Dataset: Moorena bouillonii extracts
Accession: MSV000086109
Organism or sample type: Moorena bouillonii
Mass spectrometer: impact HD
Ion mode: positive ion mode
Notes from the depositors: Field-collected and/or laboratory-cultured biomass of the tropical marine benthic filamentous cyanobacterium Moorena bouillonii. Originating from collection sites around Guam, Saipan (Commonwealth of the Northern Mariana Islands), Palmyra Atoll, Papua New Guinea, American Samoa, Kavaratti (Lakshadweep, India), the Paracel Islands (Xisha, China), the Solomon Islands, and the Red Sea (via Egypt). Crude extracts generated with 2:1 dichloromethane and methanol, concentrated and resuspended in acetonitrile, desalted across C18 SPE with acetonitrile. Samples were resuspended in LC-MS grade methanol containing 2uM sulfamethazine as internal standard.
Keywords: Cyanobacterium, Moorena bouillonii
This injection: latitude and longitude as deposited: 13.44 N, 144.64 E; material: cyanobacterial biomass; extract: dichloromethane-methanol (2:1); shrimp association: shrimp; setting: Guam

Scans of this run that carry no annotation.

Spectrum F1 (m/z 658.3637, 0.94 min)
strong (>30%): 222.096 250.093 377.200
medium (5-30%): 164.085 223.099 224.147 251.095 378.202 504.304 505.307
weak (<5%): 121.036 379.207

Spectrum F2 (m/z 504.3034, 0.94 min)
strong (>30%): 222.096 250.092
medium (5-30%): 164.084 223.097 224.149 251.097 377.200
weak (<5%): 121.037

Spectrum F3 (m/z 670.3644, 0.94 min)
strong (>30%): 248.113 276.110
medium (5-30%): 100.083 156.079 164.085 249.117 277.113 389.198 403.215 404.223 516.305 517.308
weak (<5%): 155.040 165.091 269.171 390.205 432.283 668.396

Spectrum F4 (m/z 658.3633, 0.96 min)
strong (>30%): 222.095 250.092 377.199
medium (5-30%): 164.085 223.099 224.148 251.097 378.202 504.304 505.307
weak (<5%): 121.041 156.078 254.044 282.152 381.142

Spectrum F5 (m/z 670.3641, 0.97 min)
strong (>30%): 164.085 248.113 276.110 403.217
medium (5-30%): 100.083 155.040 156.080 165.092 249.117 277.113 389.202 404.216 516.310 517.307
weak (<5%): 192.082 432.279 622.037 668.400

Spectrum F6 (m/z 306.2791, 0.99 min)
strong (>30%): 306.279
medium (5-30%): 125.081 142.110 224.195
weak (<5%): 83.054 100.083 143.117 207.168 225.198

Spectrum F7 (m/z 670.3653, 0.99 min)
strong (>30%): 164.085 248.112 276.110 403.217
medium (5-30%): 155.041 156.080 249.117 277.114 404.219
weak (<5%): 100.082 121.037 128.079 165.087 250.118 319.188 516.298 622.029 668.401

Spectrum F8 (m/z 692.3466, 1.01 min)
strong (>30%): 692.346
medium (5-30%): 284.056 359.210 455.983 510.291 538.277 539.999 602.022 608.327 609.325 622.015

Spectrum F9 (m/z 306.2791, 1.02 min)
strong (>30%): 306.279
medium (5-30%): 125.081 142.110 224.196
weak (<5%): 83.054 100.083 126.084 207.167 225.198

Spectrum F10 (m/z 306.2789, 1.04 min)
strong (>30%): 306.279
medium (5-30%): 125.081 142.110 224.196
weak (<5%): 83.053 100.083 126.084 207.165 225.198

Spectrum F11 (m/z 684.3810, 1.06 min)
strong (>30%): 150.068 276.110
medium (5-30%): 99.014 248.115 264.110 277.113 292.106 403.215 404.221
weak (<5%): 151.070 156.080 164.085 224.145 278.119 419.211 530.322 622.032

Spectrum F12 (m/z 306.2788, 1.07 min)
strong (>30%): 306.279
medium (5-30%): 125.081 142.109 224.195
weak (<5%): 83.053 100.082 126.084 143.114 179.972 207.166 207.970 225.198

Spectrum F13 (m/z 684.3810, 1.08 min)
strong (>30%): 150.068 276.109 403.216
medium (5-30%): 99.015 164.085 248.112 249.118 277.113 404.220 530.318
weak (<5%): 151.070 156.078 224.148 264.111 292.105 419.211 531.321 622.030

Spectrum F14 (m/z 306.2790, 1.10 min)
strong (>30%): 306.279
medium (5-30%): 125.081 142.110 224.194
weak (<5%): 83.054 100.082 143.112 179.974 207.167 225.201

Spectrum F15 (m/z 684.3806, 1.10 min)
strong (>30%): 248.113 276.110 403.215
medium (5-30%): 150.068 156.079 164.085 249.116 277.113 404.219 530.319 531.321
weak (<5%): 99.015 128.081 165.088 224.149 278.117 405.222 446.296

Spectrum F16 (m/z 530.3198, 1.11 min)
strong (>30%): 164.085 248.114 276.110
medium (5-30%): 150.068 165.089 249.118 277.113 403.216 404.220
weak (<5%): 99.017 121.037 128.081 156.078 225.156 283.194 530.321

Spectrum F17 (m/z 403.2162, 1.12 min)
strong (>30%): 164.085 248.113
medium (5-30%): 99.015 121.039 150.068 165.090 276.108
weak (<5%): 115.933 128.081 133.943 162.070 164.964 190.065 245.922 247.916 249.115

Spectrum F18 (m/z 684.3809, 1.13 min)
strong (>30%): 248.113 276.110 403.216
medium (5-30%): 156.079 164.085 249.116 277.113 404.220 530.320 531.323
weak (<5%): 121.038 128.081 150.068 165.088 224.148 283.189 405.221 446.296

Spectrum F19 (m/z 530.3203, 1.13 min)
strong (>30%): 164.085 248.113 276.110
medium (5-30%): 165.088 249.117 277.113 403.216
weak (<5%): 121.038 128.081 156.080 190.067 224.148 250.118 404.221 530.322

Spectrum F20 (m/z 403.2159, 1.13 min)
strong (>30%): 164.085 248.113
medium (5-30%): 121.038 165.088 249.116 276.111
weak (<5%): 115.933 149.061 150.068 163.078 190.062

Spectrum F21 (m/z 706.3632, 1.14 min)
strong (>30%): 706.363
medium (5-30%): 622.341 623.344
weak (<5%): 222.083 400.196 431.243 432.246 500.259 624.348 625.352 644.012

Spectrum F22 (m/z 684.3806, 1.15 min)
strong (>30%): 248.113 276.110 403.216
medium (5-30%): 156.079 164.085 249.116 277.113 404.219 530.320 531.323
weak (<5%): 121.038 128.081 165.088 224.148 405.222 446.296

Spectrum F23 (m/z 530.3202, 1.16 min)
strong (>30%): 164.085 248.113 276.110
medium (5-30%): 165.088 249.117 277.113 403.216
weak (<5%): 121.039 190.067 224.148 404.219 530.321

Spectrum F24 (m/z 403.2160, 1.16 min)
strong (>30%): 164.085 248.113
medium (5-30%): 121.038 165.088 276.109
weak (<5%): 115.931 149.060 162.070 190.065 249.115

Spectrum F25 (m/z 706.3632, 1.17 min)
strong (>30%): 706.363
medium (5-30%): 622.340
weak (<5%): 273.089 277.139 298.095 358.150 431.239 432.244 486.248 500.266 501.267 623.341 624.344 625.339 644.010

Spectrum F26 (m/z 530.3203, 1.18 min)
strong (>30%): 164.085 248.113 276.110
medium (5-30%): 165.089 249.116 277.112 403.215
weak (<5%): 121.038 128.080 156.080 190.067 224.146 404.217 530.324

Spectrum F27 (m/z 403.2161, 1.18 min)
strong (>30%): 164.085 248.113
medium (5-30%): 121.038 165.088 249.116
weak (<5%): 149.061 163.078 190.067 276.110

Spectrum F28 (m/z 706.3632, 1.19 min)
strong (>30%): 706.363
medium (5-30%): 622.340
weak (<5%): 358.151 400.200 431.244 500.262 501.264 623.342 624.342 644.009

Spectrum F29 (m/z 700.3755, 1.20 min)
strong (>30%): 264.109 292.106 419.210 546.315
medium (5-30%): 149.036 164.085 265.113 276.109 293.109 420.215 547.314 622.343 644.009
weak (<5%): 121.038 156.080 248.109 266.113 403.212

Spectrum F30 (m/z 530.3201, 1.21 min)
strong (>30%): 164.085 248.113 276.109
medium (5-30%): 165.088 249.116 277.114 403.216
weak (<5%): 121.038 128.080 156.079 190.067 224.148 404.220

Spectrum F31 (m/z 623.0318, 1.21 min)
strong (>30%): 477.985 540.004 623.032
medium (5-30%): 289.931 331.943 351.951 393.964 413.971 415.967 455.984 475.989 541.005 558.015
weak (<5%): 269.924 290.916 353.947 395.960 457.979

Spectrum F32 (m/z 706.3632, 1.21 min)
strong (>30%): 706.363
medium (5-30%): 622.340 623.347
weak (<5%): 273.091 298.093 358.152 431.239 432.239 500.261 622.033 624.341 644.009

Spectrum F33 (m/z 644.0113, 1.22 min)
strong (>30%): 164.086 206.099 234.097 361.204
medium (5-30%): 207.103 224.150 235.100 362.207 488.307 489.313 602.027 644.008
weak (<5%): 165.089

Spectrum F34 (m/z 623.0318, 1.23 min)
strong (>30%): 477.985 540.004 623.032
medium (5-30%): 289.931 331.944 351.951 393.964 413.971 415.966 455.982 475.990 541.006 558.015
weak (<5%): 287.935 290.915 333.939 353.947 457.978

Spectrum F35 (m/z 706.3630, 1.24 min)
strong (>30%): 706.363
medium (5-30%): 622.339 623.343
weak (<5%): 273.094 277.141 298.102 431.241 432.244 486.247 500.266 501.273 622.022 624.331 625.340 644.006 645.008

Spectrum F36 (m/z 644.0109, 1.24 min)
strong (>30%): 164.085 206.099 234.095 361.205
medium (5-30%): 207.101 235.100 362.206 488.311 602.030 644.011
weak (<5%): 622.044

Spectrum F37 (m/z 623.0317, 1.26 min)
strong (>30%): 477.985 540.004 558.016 623.031
medium (5-30%): 269.923 289.931 331.944 351.951 353.946 393.964 413.971 415.966 455.982 457.980 475.989 541.006
weak (<5%): 291.928 373.957

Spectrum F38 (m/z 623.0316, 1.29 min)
strong (>30%): 477.985 540.004 623.032
medium (5-30%): 289.930 331.944 351.951 393.964 413.970 415.967 455.982 457.979 475.989 541.007 558.015
weak (<5%): 290.915 353.946 395.960 478.985

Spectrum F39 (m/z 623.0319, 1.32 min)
strong (>30%): 477.985 540.004 558.014 623.032
medium (5-30%): 289.932 331.944 351.951 393.963 413.971 415.966 455.983 457.979 475.989 541.007
weak (<5%): 269.924 290.915 353.947 373.956

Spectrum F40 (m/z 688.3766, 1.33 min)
strong (>30%): 164.085 165.070 280.106 407.211 534.316
medium (5-30%): 166.072 192.082 220.079 224.148 248.113 249.117 252.108 276.110 281.108 375.183 404.219 408.215 535.318

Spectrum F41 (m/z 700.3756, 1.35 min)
strong (>30%): 264.109 292.106 419.211
medium (5-30%): 164.085 265.113 293.108 420.215 546.314 547.318
weak (<5%): 121.038 156.079 224.146 232.082 255.191

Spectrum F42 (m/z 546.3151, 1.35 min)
strong (>30%): 264.109 292.106
medium (5-30%): 164.085 165.088 224.151 232.081 265.110 293.109 419.211 420.213
weak (<5%): 121.038 156.083 193.068 225.155 494.000 546.311

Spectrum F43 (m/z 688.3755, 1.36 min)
strong (>30%): 165.069 280.105 407.210 534.314
medium (5-30%): 164.084 166.073 192.084 220.080 248.076 248.112 249.117 252.107 276.110 281.110 375.184 408.215 502.287 535.317

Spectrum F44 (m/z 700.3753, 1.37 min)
strong (>30%): 264.109 292.106 419.212
medium (5-30%): 164.085 232.081 265.113 293.109 420.216 546.315 547.318
weak (<5%): 156.079 165.089 224.147 266.115 421.217

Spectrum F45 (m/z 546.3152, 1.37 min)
strong (>30%): 264.109 292.105
medium (5-30%): 164.084 224.147 265.112 293.109 419.210 546.321
weak (<5%): 165.092 232.079 233.080 420.215 493.995

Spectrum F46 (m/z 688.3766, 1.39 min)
strong (>30%): 164.085 165.069 280.105 407.211 534.315
medium (5-30%): 192.082 220.080 248.075 248.114 249.116 252.108 276.108 281.108 375.187 408.214 502.285 535.316 622.027

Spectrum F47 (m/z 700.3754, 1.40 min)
strong (>30%): 264.109 292.106 419.211
medium (5-30%): 164.085 232.080 265.113 293.109 420.215 546.315 547.319
weak (<5%): 121.039 156.079 224.148 266.114 421.215

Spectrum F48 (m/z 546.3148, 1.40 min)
strong (>30%): 164.085 264.110 292.107
medium (5-30%): 165.087 232.080 265.111 293.108 419.211 420.212 494.000
weak (<5%): 121.039 224.151 341.096 546.312

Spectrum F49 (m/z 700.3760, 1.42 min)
strong (>30%): 264.109 292.106 419.211
medium (5-30%): 164.086 265.113 293.109 420.214 546.317 547.317
weak (<5%): 156.080 224.147 232.079 255.194 290.125 421.214

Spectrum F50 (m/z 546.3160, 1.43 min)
strong (>30%): 164.085 264.108 292.105
medium (5-30%): 265.109 293.112 419.213 420.222
weak (<5%): 165.090 190.823 232.076 493.998

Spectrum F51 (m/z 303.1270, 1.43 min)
strong (>30%): 105.005 105.041 147.021 225.074
medium (5-30%): 77.006 84.928 91.024 106.009 171.095 200.132 226.077 255.197 303.125

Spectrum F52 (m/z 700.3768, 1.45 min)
strong (>30%): 164.085 264.109 292.105 419.211
medium (5-30%): 232.081 265.113 290.125 293.109 420.215 546.315 547.319
weak (<5%): 99.015 100.083 156.079 224.147 282.073 644.011

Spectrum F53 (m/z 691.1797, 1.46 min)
strong (>30%): 198.040 200.019 211.036 215.068 239.033 280.105
medium (5-30%): 164.085 165.070 193.024 220.082 407.211 408.214 435.110 449.108 453.121 477.095 534.316 691.180

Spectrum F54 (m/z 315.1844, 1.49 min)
strong (>30%): 187.092
medium (5-30%): 131.060 145.041 147.056 171.059 173.074 188.096 199.092 209.113 213.109 227.127 315.183
weak (<5%): 117.042 143.063 157.043 172.062 214.113 269.179

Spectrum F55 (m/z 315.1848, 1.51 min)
strong (>30%): 187.092
medium (5-30%): 131.060 145.039 147.056 157.042 171.059 188.096 199.093 209.113 213.110 227.126 315.185
weak (<5%): 117.042 159.094 171.095 172.064 251.166 269.176

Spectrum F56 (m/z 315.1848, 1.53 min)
strong (>30%): 187.092
medium (5-30%): 105.042 131.059 133.077 145.041 147.056 157.041 171.058 173.074 188.093 199.092 209.114 213.108 214.114 315.183
weak (<5%): 117.040 143.062 227.128

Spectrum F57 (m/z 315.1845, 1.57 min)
strong (>30%): 187.092
medium (5-30%): 145.040 157.044 171.059 171.097 173.075 188.096 199.093 213.109 227.126 315.186
weak (<5%): 129.043 131.061 147.056 172.061 209.118 214.112 269.172

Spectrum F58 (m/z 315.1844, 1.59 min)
strong (>30%): 187.092
medium (5-30%): 129.044 145.040 147.057 157.041 171.060 172.062 188.093 199.092 209.112 213.108 227.125 269.176 315.184
weak (<5%): 117.042 131.060 159.096 173.073

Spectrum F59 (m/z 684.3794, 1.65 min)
strong (>30%): 99.015 164.084 248.115 276.109 290.126 403.216
medium (5-30%): 100.082 165.090 262.133 277.110 291.129 305.172 404.216 417.234 530.316 602.031 622.029 623.031

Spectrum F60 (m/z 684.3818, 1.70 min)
strong (>30%): 164.085 290.127
medium (5-30%): 99.014 165.088 248.113 262.126 276.108 277.114 291.129 403.215 417.230 530.318 622.028
weak (<5%): 156.079 249.115 263.133 404.217 531.324

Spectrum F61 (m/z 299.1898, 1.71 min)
strong (>30%): 145.077 299.188
medium (5-30%): 131.060 146.079 147.094 159.094 169.079 197.115 211.132 282.266 284.162
weak (<5%): 91.024 95.054 119.058 170.080 171.096 183.096 185.112

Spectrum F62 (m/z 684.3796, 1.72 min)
strong (>30%): 164.085 290.126
medium (5-30%): 99.014 165.088 248.114 262.130 276.109 291.130 403.217 417.233
weak (<5%): 156.081 249.117 263.133 277.114 418.234 530.319 622.031

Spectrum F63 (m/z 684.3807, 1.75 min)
strong (>30%): 164.085 290.126
medium (5-30%): 99.015 165.088 262.130 291.131 417.232
weak (<5%): 248.112 276.110 292.132 403.217 418.235

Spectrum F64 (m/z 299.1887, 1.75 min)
strong (>30%): 145.077 299.188
medium (5-30%): 95.056 131.060 146.080 157.080 169.078 197.116 284.163
weak (<5%): 105.041 119.061 129.043 143.062 145.043 147.098 170.087 198.124 285.172

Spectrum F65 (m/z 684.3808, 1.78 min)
strong (>30%): 164.085 290.126
medium (5-30%): 99.015 165.088 262.128 291.130 417.232
weak (<5%): 248.114 276.110 403.217 418.236

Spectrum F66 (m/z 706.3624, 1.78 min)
strong (>30%): 706.362
medium (5-30%): 282.077 310.074 417.225 437.175 644.013
weak (<5%): 155.040 283.082 284.013 284.072 286.021 311.075 312.071 312.108 438.182 439.176 550.268 622.027

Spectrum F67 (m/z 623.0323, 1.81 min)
strong (>30%): 477.986 540.004 558.016 623.031
medium (5-30%): 289.931 331.944 351.951 393.964 413.970 415.967 455.983 457.979 475.990 541.006
weak (<5%): 291.927 353.947 373.956 395.960

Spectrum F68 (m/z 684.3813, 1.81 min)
strong (>30%): 164.085 290.127
medium (5-30%): 99.015 165.088 262.130 291.130 417.233
weak (<5%): 248.111 276.111 403.215 418.237

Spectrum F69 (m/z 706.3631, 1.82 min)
strong (>30%): 706.362
medium (5-30%): 282.076 310.073 437.175 644.009
weak (<5%): 284.074 286.012 312.068 312.110 417.222 418.216 438.181 439.172 524.307 525.310 550.254 622.021 645.004

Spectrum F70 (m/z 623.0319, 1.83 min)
strong (>30%): 477.984 540.004 623.032
medium (5-30%): 289.932 331.944 351.950 393.964 413.971 415.966 455.983 457.979 475.990 541.005 558.015
weak (<5%): 269.924 290.916 353.947 478.983

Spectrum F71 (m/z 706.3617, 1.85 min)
strong (>30%): 706.364
medium (5-30%): 282.076 284.075 310.072 417.222 644.013
weak (<5%): 155.046 225.052 284.019 312.075 312.107 313.121 437.176 524.309 645.009

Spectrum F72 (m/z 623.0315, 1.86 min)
strong (>30%): 477.985 540.004 558.014 623.032
medium (5-30%): 289.931 331.944 351.951 393.963 413.971 415.966 455.982 475.990 541.008
weak (<5%): 269.923 291.927 333.939 353.946 457.979

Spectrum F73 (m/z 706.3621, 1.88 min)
strong (>30%): 706.362
medium (5-30%): 282.075 310.076 417.222 644.009
weak (<5%): 155.043 190.068 284.070 312.108 437.175 438.176 439.185 622.032 645.015

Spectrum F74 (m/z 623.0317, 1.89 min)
strong (>30%): 477.985 540.004 558.015 623.032
medium (5-30%): 289.931 331.944 351.950 393.963 413.971 415.967 455.983 457.978 475.990 541.007
weak (<5%): 290.915 333.938 353.947 478.983
